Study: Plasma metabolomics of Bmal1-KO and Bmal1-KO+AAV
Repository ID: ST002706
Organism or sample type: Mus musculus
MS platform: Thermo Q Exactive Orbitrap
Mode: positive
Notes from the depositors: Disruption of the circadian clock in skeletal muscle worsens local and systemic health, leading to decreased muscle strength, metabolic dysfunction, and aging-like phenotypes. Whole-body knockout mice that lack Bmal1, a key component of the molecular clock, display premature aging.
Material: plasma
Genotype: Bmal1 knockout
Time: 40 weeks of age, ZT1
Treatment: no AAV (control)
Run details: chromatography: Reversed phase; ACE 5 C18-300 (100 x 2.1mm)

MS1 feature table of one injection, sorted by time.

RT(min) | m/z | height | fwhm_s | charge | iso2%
1.24 | 120.023 | 2.3e5 | 11 | - | -
1.24 | 130.966 | 1.9e5 | 7 | - | -
1.24 | 73.029 | 1.7e5 | 3 | - | -
1.24 | 233.149 | 1.3e5 | 3 | - | -
1.24 | 128.019 | 5.5e5 | 14 | - | -
1.24 | 158.961 | 4.7e5 | 6 | - | -
1.24 | 143.996 | 1.4e5 | 11 | - | -
1.24 | 181.053 | 1.3e5 | 2 | - | -
1.24 | 171.076 | 8.8e5 | 2 | 1 | -
1.24 | 204.056 | 1.9e5 | 4 | - | -
1.24 | 126.022 | 1.4e5 | 9 | - | -
1.25 | 88.024 | 4.6e5 | 2 | - | -
1.25 | 79.022 | 2.0e5 | 2 | - | -
1.25 | 148.977 | 1.5e5 | 4 | - | -
1.25 | 101.003 | 1.3e5 | 2 | - | -
1.25 | 141.066 | 1.2e5 | 2 | - | -
1.25 | 293.180 | 2.0e5 | 1 | - | -
1.25 | 104.071 | 1.9e5 | 3 | - | -
1.25 | 157.083 | 1.6e5 | 3 | - | -
1.25 | 231.133 | 1.1e5 | 4 | - | -
1.25 | 179.013 | 2.0e5 | 1 | - | -
1.25 | 126.052 | 1.7e5 | 2 | - | -
1.25 | 239.161 | 1.1e5 | 4 | - | -
1.26 | 74.097 | 1.1e5 | 6 | - | -
1.26 | 157.024 | 8.7e5 | 3 | 1 | -
1.27 | 185.042 | 4.0e5 | 3 | - | -
1.27 | 236.989 | 1.9e5 | 5 | - | -
1.27 | 180.086 | 1.7e5 | 7 | - | -
1.27 | 371.019 | 1.1e5 | 7 | - | -
1.27 | 164.033 | 1.1e5 | 6 | - | -
1.27 | 163.060 | 6.8e5 | 3 | 1 | -
1.27 | 231.097 | 4.0e5 | 2 | 1 | -
1.27 | 198.039 | 2.0e5 | 3 | - | -
1.27 | 162.013 | 1.4e5 | 3 | - | -
1.28 | 190.963 | 8.7e5 | 7 | 1 | -
1.28 | 76.040 | 8.6e5 | 3 | - | -
1.28 | 219.017 | 6.3e5 | 6 | - | -
1.28 | 74.024 | 5.7e5 | 3 | - | -
1.28 | 117.055 | 5.5e5 | 4 | - | -
1.28 | 237.027 | 4.9e5 | 6 | 1 | -
1.28 | 173.092 | 4.4e5 | 3 | 1 | -
1.28 | 159.013 | 4.2e5 | 11 | 1 | 15
1.28 | 198.097 | 3.5e5 | 9 | - | -
1.28 | 159.112 | 3.1e5 | 2 | - | -
1.28 | 227.099 | 2.7e5 | 2 | - | -
1.28 | 165.007 | 2.3e5 | 10 | - | -
1.28 | 100.040 | 1.9e5 | 3 | - | -
1.28 | 133.007 | 1.3e5 | 12 | - | -
1.28 | 235.128 | 1.3e5 | 2 | - | -
1.28 | 129.055 | 1.2e5 | 6 | - | -
1.28 | 276.191 | 4.1e5 | 1 | 1 | -
1.28 | 170.078 | 3.2e5 | 2 | - | -
1.28 | 193.002 | 3.0e5 | 14 | - | -
1.28 | 265.022 | 2.9e5 | 7 | - | -
1.28 | 337.013 | 2.4e5 | 10 | - | -
1.28 | 226.988 | 1.7e5 | 6 | - | -
1.28 | 147.112 | 1.4e5 | 3 | - | -
1.28 | 139.039 | 1.3e5 | 85 | - | -
1.28 | 288.004 | 1.0e5 | 6 | - | -
1.28 | 174.991 | 6.9e5 | 16 | - | -
1.28 | 110.012 | 4.1e5 | 6 | - | -
1.28 | 141.030 | 3.1e5 | 5 | - | -
1.28 | 231.987 | 1.3e5 | 6 | - | -
1.28 | 233.149 | 1.1e5 | 2 | - | -
1.29 | 249.045 | 3.5e5 | 6 | - | -
1.29 | 251.992 | 1.6e5 | 6 | - | -
1.29 | 223.039 | 1.5e5 | 6 | - | -
1.30 | 191.022 | 1.2e5 | 6 | - | -
1.30 | 99.512 | 1.1e5 | 5 | - | -
1.30 | 177.992 | 1.0e5 | 5 | - | -
1.31 | 128.525 | 2.0e5 | 6 | - | -
1.31 | 110.975 | 1.6e5 | 12 | - | -
1.31 | 221.050 | 4.7e5 | 6 | - | -
1.31 | 185.984 | 4.0e5 | 10 | - | -
1.31 | 234.989 | 2.9e5 | 6 | - | -
1.31 | 175.045 | 2.7e5 | 6 | 1 | -
1.31 | 187.985 | 2.6e5 | 6 | - | -
1.31 | 155.530 | 2.2e5 | 6 | 2 | -
1.31 | 295.059 | 2.2e5 | 5 | - | -
1.31 | 275.007 | 2.1e5 | 8 | - | -
1.31 | 225.034 | 1.5e5 | 5 | - | -
1.31 | 147.039 | 1.4e5 | 5 | - | -
1.31 | 324.013 | 1.2e5 | 5 | - | -
1.31 | 84.081 | 7.1e5 | 48 | - | -
1.31 | 132.025 | 6.7e5 | 6 | - | -
1.31 | 135.003 | 6.7e5 | 13 | - | -
1.31 | 111.029 | 3.5e5 | 6 | - | -
1.31 | 205.987 | 3.5e5 | 6 | - | -
1.31 | 146.996 | 3.0e5 | 7 | - | -
1.31 | 128.986 | 2.9e5 | 11 | - | -
1.31 | 203.040 | 2.4e5 | 6 | - | -
1.31 | 83.022 | 2.0e5 | 17 | - | -
1.31 | 98.984 | 1.8e5 | 11 | - | -
1.31 | 115.964 | 1.2e5 | 6 | - | -
1.31 | 229.011 | 1.1e5 | 6 | - | -
1.32 | 201.007 | 4.9e5 | 6 | - | -
1.32 | 130.526 | 4.0e5 | 6 | - | -
1.32 | 315.018 | 2.3e5 | 5 | - | -
1.32 | 168.982 | 1.0e5 | 5 | - | -
1.32 | 171.016 | 2.5e5 | 3 | - | -
